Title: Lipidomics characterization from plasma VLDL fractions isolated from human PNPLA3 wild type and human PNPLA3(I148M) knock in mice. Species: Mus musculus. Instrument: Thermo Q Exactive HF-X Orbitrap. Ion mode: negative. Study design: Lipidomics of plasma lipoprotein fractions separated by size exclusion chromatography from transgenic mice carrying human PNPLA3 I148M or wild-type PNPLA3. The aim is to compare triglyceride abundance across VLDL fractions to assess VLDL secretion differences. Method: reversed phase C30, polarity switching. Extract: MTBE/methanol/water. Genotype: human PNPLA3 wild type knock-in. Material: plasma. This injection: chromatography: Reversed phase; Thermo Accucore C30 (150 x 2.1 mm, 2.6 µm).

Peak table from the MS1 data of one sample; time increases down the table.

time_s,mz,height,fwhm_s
1290,248.937,1.5e5,4
1290,224.823,1.4e5,11
1290,485.162,6.7e4,16
1290,255.110,6.3e4,11
1291,248.949,2.2e5,18
1291,231.049,8.9e4,30
1292,586.904,8.2e4,15
1293,620.864,1.2e5,14
1293,608.846,8.5e4,18
1294,793.630,9.1e4,8
1295,625.577,1.1e5,25
1295,494.971,6.9e4,9
1296,798.607,1.0e5,18
1296,274.977,9.9e4,8
1297,243.060,1.2e5,23
1298,514.922,1.3e5,24
1298,249.120,9.7e4,9
1298,396.892,8.6e4,13
1298,266.911,7.2e4,12
1298,486.952,1.0e5,10
1298,492.856,9.4e4,21
1298,362.942,9.4e4,11
1298,227.115,8.1e4,13
1298,333.939,8.1e4,13
1298,402.885,6.7e4,6
1299,248.937,2.1e5,11
1299,540.858,2.0e5,13
1299,378.919,1.6e5,11
1299,346.997,1.3e5,12
1299,285.967,1.1e5,24
1299,506.873,9.4e4,12
1299,329.072,8.8e4,7
1299,584.841,7.4e4,15
1299,480.960,6.8e4,9
1300,594.964,1.2e5,41
1300,365.135,1.1e5,5
1300,402.985,9.2e4,7
1300,489.930,8.8e4,9
1300,401.926,8.3e4,13
1300,472.912,7.0e4,15
1300,361.149,6.8e4,5
1301,294.953,1.5e5,10
1301,510.882,1.3e5,23
1301,578.869,1.2e5,6
1301,304.127,1.0e5,15
1301,421.942,9.7e4,21
1301,854.962,9.5e4,20
1301,249.150,8.7e4,11
1301,507.876,8.2e4,18
1301,529.471,7.1e4,9
1301,262.124,7.0e4,11
1302,224.820,1.7e5,18
1302,482.958,1.6e5,15
1302,257.126,1.1e5,38
1302,221.154,1.0e5,18
1302,482.466,8.3e4,9
1302,400.910,7.2e4,9
1302,371.169,7.0e4,11
1302,454.435,6.8e4,14
1302,208.072,6.5e4,10
1303,557.503,8.9e4,9
1304,612.564,2.2e5,32
1304,247.796,1.1e5,4
1304,556.872,1.1e5,20
1304,535.935,8.6e4,16
1304,548.883,7.4e4,8
1305,490.859,9.3e4,4
1305,248.928,8.6e4,9
1305,542.855,7.9e4,10
1305,702.588,7.2e4,7
1305,690.956,2.1e5,13
1305,224.823,1.3e5,4
1305,400.109,1.1e5,10
1305,751.719,9.2e4,10
1305,570.517,8.9e4,11
1306,331.113,8.4e4,10
1306,771.964,7.0e4,6
1306,460.892,6.8e4,12
1306,341.108,6.5e4,7
1306,470.913,6.1e4,10
1306,243.061,5.8e4,5
1307,202.918,9.8e4,7
1307,542.486,9.6e4,5
1307,249.220,7.8e4,12
1307,362.876,6.9e4,11
1308,247.094,1.0e5,14
1308,269.140,8.6e4,25
1308,469.914,7.5e4,10
1308,663.667,7.3e4,6
1308,356.979,6.6e4,4
1309,384.948,1.5e5,56
1309,344.091,1.1e5,34
1309,246.121,8.1e4,14
1309,203.021,6.5e4,6
1310,262.075,1.7e5,19
1310,236.930,1.2e5,112
1310,635.636,1.0e5,13
1310,317.966,9.2e4,38
1310,247.983,8.3e4,9
1310,557.834,6.2e4,10
1311,249.010,1.7e5,12
1311,620.865,8.5e4,8
1311,572.888,1.0e5,35
1311,229.108,6.4e4,6
1312,570.891,8.0e4,10
1313,584.906,7.9e4,10
1314,249.116,1.0e5,56
1314,798.608,9.7e4,13
1314,230.041,9.4e4,14
1315,213.099,9.0e4,46
1315,756.946,8.5e4,5
1315,586.903,6.9e4,4
1316,651.631,9.6e4,47
1317,471.404,1.4e5,26
1318,743.596,1.5e5,11
1318,719.587,1.1e5,27
1318,724.690,1.1e5,11
1318,372.127,1.1e5,37
1318,371.169,9.5e4,19
1318,446.906,9.1e4,12
1318,486.424,8.9e4,9
1318,421.109,8.8e4,11
1318,511.474,7.8e4,23
1318,323.036,7.1e4,9
1318,346.998,1.7e5,10
1318,279.010,1.6e5,9
1318,264.934,1.3e5,14
1318,402.985,1.2e5,14
1318,294.097,1.1e5,8
1318,253.089,1.1e5,24
1318,266.075,1.0e5,10
1318,588.836,1.0e5,27
1318,276.104,9.1e4,28
1318,208.072,8.4e4,8
1318,557.918,5.9e4,7
1319,357.153,2.0e5,9
1319,212.988,1.7e5,9
1319,401.926,1.4e5,9
1319,204.970,1.4e5,9
1319,623.599,1.2e5,32
1319,262.989,1.1e5,7
1319,375.164,1.1e5,12
1319,200.919,1.1e5,62
1319,439.889,1.1e5,32
1319,580.576,1.1e5,5
1319,258.121,1.0e5,11
1319,331.113,1.0e5,14
1319,365.135,9.9e4,18
1319,343.926,9.1e4,8
1319,361.148,9.0e4,21
1319,482.466,8.3e4,9
1319,356.979,6.9e4,11
1320,735.583,2.4e5,48
1320,852.965,1.7e5,17
1320,579.573,1.7e5,38
1320,535.936,1.3e5,5
1320,480.960,1.2e5,9
1320,421.942,1.1e5,9
1320,702.588,1.1e5,16
1320,384.921,1.0e5,7
1320,255.110,1.0e5,15
1320,713.621,9.7e4,8
1320,679.662,9.4e4,23
1320,556.872,9.3e4,10
1320,400.109,9.0e4,38
1320,301.527,8.8e4,6
1320,677.683,7.2e4,9
1320,238.008,6.6e4,4
1320,227.115,6.6e4,9
1321,384.084,1.2e5,32
1321,490.859,1.1e5,11
1321,294.953,9.1e4,13
1321,542.486,8.9e4,6
1321,514.454,8.9e4,21
1321,557.504,7.8e4,14
1322,278.111,1.5e5,15
1322,469.914,9.9e4,6
1323,239.129,9.7e4,37
1323,230.042,8.4e4,10
1324,457.389,1.7e5,11
1324,586.838,1.1e5,40
1324,763.604,9.6e4,12
1324,219.098,8.5e4,13
1324,529.473,8.3e4,9
1324,494.853,6.8e4,11
1324,553.880,6.4e4,8
1325,428.964,1.9e5,55
1325,208.049,7.7e4,11
1326,300.976,9.7e4,25
1326,585.535,7.8e4,8
1326,357.228,7.1e4,7
1326,578.869,7.6e4,8
1326,584.906,6.5e4,11
1327,243.103,9.2e4,8
1327,202.918,8.4e4,12
1328,243.060,1.1e5,54
1328,399.150,8.5e4,16
1328,574.885,7.2e4,8
1329,814.602,1.4e5,65
1329,248.730,1.1e5,16
